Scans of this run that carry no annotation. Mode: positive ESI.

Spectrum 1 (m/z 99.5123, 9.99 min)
(87.006,16)
(88.006,16)
(88.023,10)
(89.006,5)
(92.947,6)
(96.009,9)
(96.957,4)
(97.011,100)
(98.008,33)

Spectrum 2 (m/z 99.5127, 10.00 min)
(76.935,9)
(87.004,40)
(88.004,40)
(88.021,11)
(92.951,8)
(96.009,33)
(97.010,100)
(97.088,6)
(97.121,9)
(98.010,12)

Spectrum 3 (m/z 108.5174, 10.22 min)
(87.008,100)
(97.012,56)
(106.015,47)

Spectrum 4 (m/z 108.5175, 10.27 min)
(86.006,26)
(87.004,100)
(90.948,17)
(96.012,21)
(99.010,26)

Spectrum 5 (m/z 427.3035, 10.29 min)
(133.977,7)
(158.963,7)
(162.907,13)
(162.948,10)
(216.222,10)
(233.897,8)
(234.901,7)
(251.916,10)
(272.948,8)
(292.858,10)
(320.788,8)
(325.799,7)
(327.899,7)
(359.861,7)
(361.231,8)
(403.754,8)
(425.203,8)
(427.300,100)

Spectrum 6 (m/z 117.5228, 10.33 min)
(76.933,100)
(93.947,66)
(94.940,78)
(96.935,56)
(96.952,54)

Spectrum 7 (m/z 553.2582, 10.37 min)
(115.963,16)
(119.955,6)
(133.967,3)
(191.044,4)
(246.923,4)
(327.985,4)
(415.976,5)
(419.181,4)
(519.509,3)
(527.996,6)
(528.978,10)
(536.990,10)
(537.191,3)
(537.487,4)
(537.997,9)
(538.985,5)
(539.505,5)
(553.256,100)

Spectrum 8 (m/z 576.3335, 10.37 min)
(119.085,100)
(120.088,21)
(129.063,14)
(133.065,37)
(175.994,20)
(176.998,13)
(198.960,13)
(235.138,13)
(263.128,28)
(264.133,21)
(397.204,19)
(411.172,25)
(466.417,15)
(480.974,13)
(495.348,13)
(531.272,85)
(573.359,21)
(576.330,71)

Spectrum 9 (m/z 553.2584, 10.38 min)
(115.964,4)
(117.960,4)
(133.972,5)
(232.271,2)
(243.287,2)
(377.739,2)
(400.927,3)
(527.492,2)
(527.990,16)
(528.743,3)
(528.994,6)
(529.482,2)
(537.003,13)
(537.500,4)
(537.992,8)
(538.997,3)
(539.480,3)
(553.257,100)

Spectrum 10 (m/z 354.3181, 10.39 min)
(77.004,16)
(117.960,11)
(131.971,11)
(145.917,18)
(147.088,13)
(288.859,20)
(303.091,12)
(313.291,26)
(314.297,12)
(330.828,12)
(331.300,46)
(331.806,13)
(335.257,13)
(347.777,12)
(347.863,14)
(349.315,20)
(351.835,12)
(354.320,100)

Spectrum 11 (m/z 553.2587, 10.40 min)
(87.047,3)
(115.964,3)
(132.050,3)
(233.846,3)
(269.942,3)
(351.278,3)
(409.003,2)
(449.814,2)
(466.212,3)
(480.975,3)
(503.083,3)
(505.797,4)
(527.987,6)
(528.496,4)
(536.999,14)
(537.495,7)
(537.992,5)
(553.257,100)

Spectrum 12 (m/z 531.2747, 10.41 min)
(78.047,12)
(105.049,12)
(115.964,12)
(119.086,100)
(133.064,23)
(134.070,13)
(187.109,13)
(211.955,12)
(230.125,10)
(235.929,15)
(243.967,11)
(255.829,14)
(263.130,21)
(372.034,11)
(397.207,21)
(462.689,12)
(488.284,12)
(531.275,36)

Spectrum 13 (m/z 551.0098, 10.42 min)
(117.960,22)
(119.086,70)
(135.969,28)
(212.918,15)
(259.918,16)
(263.135,18)
(299.067,15)
(397.201,16)
(472.994,30)
(497.467,20)
(526.481,23)
(528.000,83)
(528.999,37)
(529.586,16)
(532.285,33)
(536.996,100)
(537.489,15)
(539.495,23)

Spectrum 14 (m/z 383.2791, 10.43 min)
(84.074,13)
(175.031,11)
(186.891,13)
(245.212,8)
(256.876,9)
(296.813,10)
(318.887,10)
(321.815,10)
(326.793,19)
(326.936,13)
(335.704,17)
(342.392,20)
(355.864,10)
(361.817,10)
(362.882,9)
(366.335,10)
(380.838,9)
(383.279,100)

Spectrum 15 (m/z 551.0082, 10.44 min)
(115.964,52)
(119.082,35)
(119.954,27)
(238.922,14)
(247.937,17)
(263.125,16)
(268.927,17)
(366.772,23)
(419.192,21)
(500.718,17)
(526.994,43)
(527.992,100)
(528.498,22)
(531.270,23)
(534.990,17)
(536.989,44)
(537.962,14)
(538.998,20)

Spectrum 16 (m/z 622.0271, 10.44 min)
(219.911,7)
(225.930,7)
(242.915,7)
(245.944,8)
(256.877,9)
(266.971,7)
(286.936,7)
(291.944,7)
(326.179,7)
(346.782,7)
(347.972,7)
(477.982,7)
(539.999,10)
(545.620,9)
(557.989,11)
(619.362,14)
(620.396,7)
(622.026,100)

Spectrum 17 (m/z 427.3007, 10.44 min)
(130.163,16)
(180.962,14)
(225.252,14)
(234.998,13)
(247.000,25)
(278.858,11)
(289.786,14)
(332.828,13)
(361.821,17)
(381.272,16)
(383.073,14)
(384.845,12)
(385.271,17)
(390.802,13)
(395.832,11)
(405.203,12)
(419.970,11)
(427.300,100)

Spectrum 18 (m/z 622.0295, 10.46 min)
(97.012,10)
(135.075,10)
(206.968,7)
(276.858,8)
(289.941,10)
(291.937,11)
(301.927,7)
(311.943,7)
(314.187,10)
(470.779,9)
(513.716,9)
(555.742,8)
(558.009,10)
(612.780,9)
(619.355,10)
(619.373,13)
(620.336,7)
(622.029,100)

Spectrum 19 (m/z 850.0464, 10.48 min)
(176.994,3)
(261.174,3)
(263.942,3)
(291.025,3)
(319.928,6)
(337.929,5)
(347.979,4)
(523.957,4)
(543.967,5)
(563.971,6)
(655.982,3)
(675.979,6)
(742.529,3)
(808.002,100)
(808.999,19)
(810.013,10)
(815.679,4)
(850.051,33)

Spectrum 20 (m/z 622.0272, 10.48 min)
(163.148,9)
(223.937,8)
(282.836,10)
(285.946,8)
(306.382,8)
(331.952,9)
(416.962,8)
(440.720,11)
(477.980,9)
(539.644,9)
(540.005,17)
(540.042,11)
(558.023,11)
(599.865,9)
(619.372,11)
(619.412,9)
(620.382,24)
(622.026,100)

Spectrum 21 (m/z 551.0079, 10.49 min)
(115.966,28)
(117.962,12)
(133.971,15)
(413.937,12)
(506.009,10)
(510.365,15)
(526.487,11)
(526.987,31)
(527.994,100)
(528.969,18)
(528.996,19)
(529.492,12)
(529.984,13)
(536.857,10)
(536.994,47)
(537.516,10)
(537.987,19)
(539.500,30)

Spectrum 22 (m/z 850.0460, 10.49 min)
(117.097,6)
(185.944,4)
(319.931,5)
(391.931,5)
(431.956,6)
(451.951,6)
(543.961,5)
(563.966,7)
(655.974,9)
(675.985,7)
(695.942,5)
(701.378,5)
(765.465,5)
(807.890,5)
(807.998,100)
(808.932,4)
(808.994,27)
(850.042,31)

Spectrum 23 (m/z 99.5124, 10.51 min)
(87.003,8)
(88.003,40)
(91.898,4)
(96.010,13)
(97.009,100)
(97.058,4)
(97.115,3)
(98.009,24)

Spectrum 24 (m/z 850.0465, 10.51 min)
(248.913,4)
(319.937,3)
(523.953,3)
(543.960,4)
(563.920,3)
(563.962,5)
(583.995,3)
(635.972,3)
(655.960,5)
(675.985,12)
(693.992,3)
(795.950,3)
(807.836,3)
(807.997,100)
(808.138,3)
(808.997,19)
(809.995,4)
(850.050,41)

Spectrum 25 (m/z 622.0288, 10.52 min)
(103.043,11)
(203.963,9)
(228.974,7)
(241.073,9)
(243.947,8)
(245.184,7)
(274.857,9)
(282.085,7)
(290.936,14)
(351.960,12)
(415.975,6)
(432.785,6)
(498.875,7)
(532.792,6)
(540.022,6)
(556.591,6)
(620.385,9)
(622.029,100)

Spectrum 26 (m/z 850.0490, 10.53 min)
(172.962,7)
(175.988,3)
(500.845,3)
(523.952,4)
(543.959,5)
(563.974,7)
(583.978,7)
(648.633,3)
(675.981,3)
(676.973,4)
(744.814,3)
(766.023,3)
(807.868,4)
(807.905,5)
(808.001,100)
(809.002,14)
(847.583,4)
(850.040,41)

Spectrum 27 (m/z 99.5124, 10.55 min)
(74.937,13)
(77.046,6)
(78.998,6)
(79.016,8)
(87.003,7)
(88.004,28)
(88.024,7)
(96.001,7)
(96.900,4)
(97.010,100)
(97.032,5)
(97.054,8)
(98.007,15)

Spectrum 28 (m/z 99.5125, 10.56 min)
(74.938,7)
(79.997,8)
(88.005,53)
(92.949,7)
(96.009,19)
(97.009,100)
(98.006,7)

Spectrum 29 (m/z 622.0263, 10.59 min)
(80.946,5)
(212.150,5)
(240.864,6)
(245.937,6)
(289.940,5)
(332.943,5)
(338.905,5)
(350.757,5)
(405.269,5)
(425.723,6)
(477.988,10)
(516.325,5)
(519.327,5)
(524.671,5)
(528.878,5)
(619.204,5)
(619.368,8)
(622.028,100)

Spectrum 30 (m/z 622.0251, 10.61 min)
(107.965,5)
(184.967,6)
(208.939,6)
(264.946,5)
(272.984,5)
(333.954,6)
(347.897,5)
(408.739,5)
(419.991,7)
(422.762,6)
(475.984,5)
(537.638,5)
(539.995,7)
(541.010,6)
(576.809,5)
(619.367,17)
(619.456,7)
(622.030,100)

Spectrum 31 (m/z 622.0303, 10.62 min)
(135.105,7)
(184.888,11)
(188.004,11)
(245.938,14)
(247.939,8)
(278.019,8)
(289.952,15)
(392.002,10)
(422.782,8)
(429.752,8)
(469.658,10)
(507.387,8)
(538.650,8)
(558.014,12)
(563.683,11)
(575.046,7)
(619.366,30)
(622.030,100)

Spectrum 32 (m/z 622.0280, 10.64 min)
(99.083,7)
(245.937,8)
(247.928,7)
(352.963,8)
(393.967,7)
(469.066,7)
(477.992,9)
(480.992,8)
(558.011,9)
(559.580,7)
(576.449,7)
(597.403,10)
(597.977,7)
(610.423,7)
(619.358,14)
(619.442,10)
(620.379,11)
(622.030,100)

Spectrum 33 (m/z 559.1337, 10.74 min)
(91.056,4)
(115.075,3)
(136.106,5)
(227.035,6)
(287.005,3)
(289.049,6)
(299.072,4)
(300.057,6)
(301.212,4)
(333.271,3)
(351.858,5)
(355.072,3)
(427.189,4)
(467.129,4)
(474.747,4)
(537.798,4)
(549.658,4)
(559.131,100)

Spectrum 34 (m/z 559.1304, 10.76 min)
(87.044,4)
(169.050,4)
(206.912,4)
(225.047,4)
(226.027,5)
(243.989,4)
(247.128,3)
(256.000,3)
(274.953,5)
(301.056,6)
(306.916,3)
(359.832,4)
(373.092,3)
(402.762,4)
(429.076,3)
(488.993,3)
(555.874,3)
(559.129,100)

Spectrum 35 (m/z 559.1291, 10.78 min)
(207.138,15)
(227.023,6)
(238.915,10)
(268.164,7)
(298.093,7)
(304.853,7)
(358.057,8)
(373.102,6)
(382.752,7)
(383.775,8)
(414.721,8)
(429.695,7)
(455.681,6)
(456.680,8)
(494.899,9)
(509.974,8)
(545.374,10)
(559.126,100)

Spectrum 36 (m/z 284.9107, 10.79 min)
(102.093,22)
(116.975,44)
(208.809,23)
(225.239,25)
(229.105,21)
(230.866,28)
(233.900,49)
(236.884,21)
(243.887,26)
(251.904,23)
(252.920,25)
(261.897,97)
(262.894,24)
(263.893,45)
(279.903,100)
(280.905,24)
(281.902,39)
(283.155,30)

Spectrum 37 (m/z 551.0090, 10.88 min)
(87.043,39)
(200.127,12)
(229.137,13)
(247.935,18)
(284.815,13)
(416.456,16)
(497.974,14)
(526.490,16)
(527.001,30)
(527.998,83)
(531.868,13)
(536.999,100)
(537.503,59)
(537.997,19)
(539.503,32)
(540.003,30)
(540.497,22)
(545.491,13)

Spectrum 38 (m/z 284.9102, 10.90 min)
(116.973,35)
(210.887,45)
(220.868,32)
(231.877,25)
(233.899,88)
(238.874,30)
(239.895,26)
(242.032,20)
(244.753,32)
(245.881,20)
(254.902,23)
(259.888,24)
(261.896,100)
(262.899,35)
(263.904,24)
(279.907,82)
(281.900,21)
(283.265,29)

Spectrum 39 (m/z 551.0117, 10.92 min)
(87.043,49)
(95.012,36)
(115.964,75)
(117.959,33)
(135.973,27)
(201.966,27)
(212.904,27)
(212.920,24)
(220.013,24)
(304.030,26)
(371.254,23)
(527.991,40)
(528.477,31)
(536.996,100)
(537.497,44)
(537.975,35)
(538.496,40)
(539.501,60)

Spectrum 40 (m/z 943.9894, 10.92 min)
(143.014,10)
(143.086,9)
(214.119,9)
(238.039,10)
(239.042,13)
(284.814,12)
(286.813,13)
(438.717,9)
(468.986,9)
(532.734,11)
(566.648,10)
(572.589,12)
(674.011,9)
(766.942,10)
(847.591,13)
(895.437,10)
(906.287,9)
(943.983,100)

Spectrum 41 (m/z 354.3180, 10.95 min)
(77.005,27)
(95.014,18)
(101.043,12)
(103.059,14)
(115.060,10)
(115.963,10)
(137.956,11)
(141.107,11)
(147.121,10)
(148.086,13)
(206.870,11)
(314.300,12)
(314.333,11)
(331.268,22)
(331.304,41)
(332.302,17)
(349.263,21)
(354.320,100)

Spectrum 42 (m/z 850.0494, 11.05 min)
(86.098,5)
(175.989,4)
(250.910,4)
(299.925,5)
(319.935,7)
(359.944,5)
(384.764,4)
(451.951,5)
(563.967,8)
(635.949,5)
(675.986,8)
(767.867,4)
(804.493,4)
(807.870,4)
(807.908,4)
(808.003,100)
(809.010,12)
(850.051,36)

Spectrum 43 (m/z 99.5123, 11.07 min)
(74.938,5)
(83.993,5)
(87.004,8)
(88.002,18)
(97.010,100)
(98.007,14)

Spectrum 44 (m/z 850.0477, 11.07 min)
(161.098,5)
(189.133,4)
(203.136,7)
(250.923,5)
(308.963,3)
(328.966,5)
(379.021,4)
(451.948,4)
(563.961,8)
(655.980,5)
(675.961,6)
(675.994,5)
(676.988,4)
(678.114,4)
(807.934,15)
(808.001,100)
(808.999,22)
(850.046,36)

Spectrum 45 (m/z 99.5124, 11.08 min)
(74.938,8)
(87.003,7)
(87.991,6)
(88.004,13)
(89.952,5)
(92.951,7)
(97.010,100)
(97.133,3)
(98.008,17)

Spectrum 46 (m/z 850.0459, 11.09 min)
(115.056,3)
(176.127,4)
(182.967,5)
(221.910,3)
(248.913,4)
(543.956,4)
(564.013,4)
(583.984,4)
(655.980,4)
(675.984,13)
(676.983,5)
(695.984,4)
(808.000,100)
(809.008,19)
(810.010,3)
(811.013,4)
(826.005,3)
(850.044,42)

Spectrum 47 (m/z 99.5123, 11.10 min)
(88.004,46)
(92.955,17)
(96.995,25)
(97.010,100)
(97.085,7)
(98.005,12)

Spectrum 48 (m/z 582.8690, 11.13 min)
(81.031,4)
(87.044,14)
(101.096,6)
(202.992,3)
(229.251,4)
(256.830,5)
(284.159,3)
(311.174,3)
(318.721,4)
(374.763,3)
(477.301,3)
(488.395,4)
(507.324,4)
(560.386,5)
(575.135,3)
(579.886,12)
(580.353,4)
(582.871,100)

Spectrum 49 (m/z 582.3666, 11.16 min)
(87.045,18)
(117.091,5)
(135.118,6)
(162.908,8)
(208.103,6)
(258.163,8)
(271.920,4)
(302.997,4)
(324.690,5)
(380.837,4)
(411.293,4)
(419.687,5)
(559.893,7)
(579.245,6)
(579.888,14)
(580.233,5)
(580.387,18)
(582.371,100)

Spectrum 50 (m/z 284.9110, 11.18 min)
(115.964,24)
(149.074,19)
(179.184,13)
(192.881,26)
(203.871,12)
(210.886,20)
(220.868,16)
(228.898,12)
(240.871,16)
(246.907,16)
(248.905,19)
(256.095,16)
(259.894,17)
(261.894,55)
(263.888,31)
(277.905,13)
(279.910,100)
(281.869,20)

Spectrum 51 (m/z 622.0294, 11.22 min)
(88.925,8)
(125.991,5)
(133.973,7)
(186.123,8)
(247.935,12)
(250.913,6)
(254.917,7)
(284.957,10)
(286.819,6)
(380.748,11)
(402.829,6)
(490.653,6)
(497.433,7)
(515.879,6)
(538.699,5)
(619.364,32)
(620.367,12)
(622.028,100)

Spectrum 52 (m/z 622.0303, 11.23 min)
(87.042,6)
(88.048,9)
(112.018,7)
(117.093,7)
(191.130,8)
(230.925,8)
(247.117,6)
(286.930,8)
(299.271,10)
(376.045,7)
(458.677,9)
(470.723,11)
(477.980,8)
(542.005,9)
(554.521,9)
(573.347,10)
(619.355,11)
(622.032,100)

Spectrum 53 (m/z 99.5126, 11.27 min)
(88.005,16)
(96.857,9)
(97.010,100)
(97.036,12)
(97.075,10)

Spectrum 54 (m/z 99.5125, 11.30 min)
(79.007,16)
(88.007,32)
(97.009,100)
(98.007,25)

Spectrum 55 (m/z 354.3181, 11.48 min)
(77.003,6)
(80.949,8)
(125.131,4)
(133.974,7)
(155.946,5)
(178.955,5)
(252.045,5)
(280.743,4)
(295.284,5)
(307.217,5)
(313.293,12)
(314.380,6)
(331.302,45)
(331.951,6)
(332.299,10)
(333.310,5)
(349.313,18)
(354.320,100)

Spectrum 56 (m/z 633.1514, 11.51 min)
(87.045,3)
(167.055,2)
(223.066,4)
(225.049,3)
(227.040,3)
(286.006,2)
(299.059,3)
(299.083,2)
(301.062,2)
(357.067,2)
(371.099,5)
(372.106,3)
(373.108,7)
(374.100,3)
(447.123,5)
(545.629,2)
(631.439,2)
(633.152,100)

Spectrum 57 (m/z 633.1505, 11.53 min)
(87.045,3)
(224.069,4)
(225.045,3)
(226.044,2)
(287.007,3)
(300.058,5)
(301.061,4)
(355.071,2)
(356.070,2)
(357.069,2)
(358.071,2)
(361.031,2)
(371.101,5)
(372.105,5)
(373.096,10)
(374.101,3)
(447.116,3)
(633.150,100)

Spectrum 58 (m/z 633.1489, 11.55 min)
(81.027,2)
(87.045,6)
(200.132,3)
(223.065,4)
(224.067,4)
(225.048,4)
(227.033,2)
(229.145,3)
(284.818,3)
(357.073,9)
(358.066,3)
(371.096,4)
(372.102,4)
(373.100,12)
(374.103,4)
(447.115,3)
(631.399,3)
(633.149,100)

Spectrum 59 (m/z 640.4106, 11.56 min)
(80.948,2)
(87.044,4)
(156.997,2)
(171.015,4)
(184.887,4)
(197.108,2)
(229.141,8)
(255.158,3)
(341.137,2)
(557.639,2)
(559.354,2)
(576.598,2)
(617.406,4)
(637.152,7)
(637.922,9)
(638.169,4)
(638.433,8)
(640.410,100)

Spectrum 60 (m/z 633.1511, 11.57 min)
(87.042,27)
(117.094,6)
(200.084,7)
(203.130,9)
(235.180,5)
(257.147,5)
(261.170,14)
(282.818,6)
(299.079,8)
(301.058,11)
(356.077,6)
(363.021,6)
(371.108,8)
(438.241,7)
(453.314,9)
(479.162,8)
(631.399,10)
(633.150,100)

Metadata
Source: Mus musculus
Acquired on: maXis
Treatment: saline, no Streptococcus
Material: urine
Data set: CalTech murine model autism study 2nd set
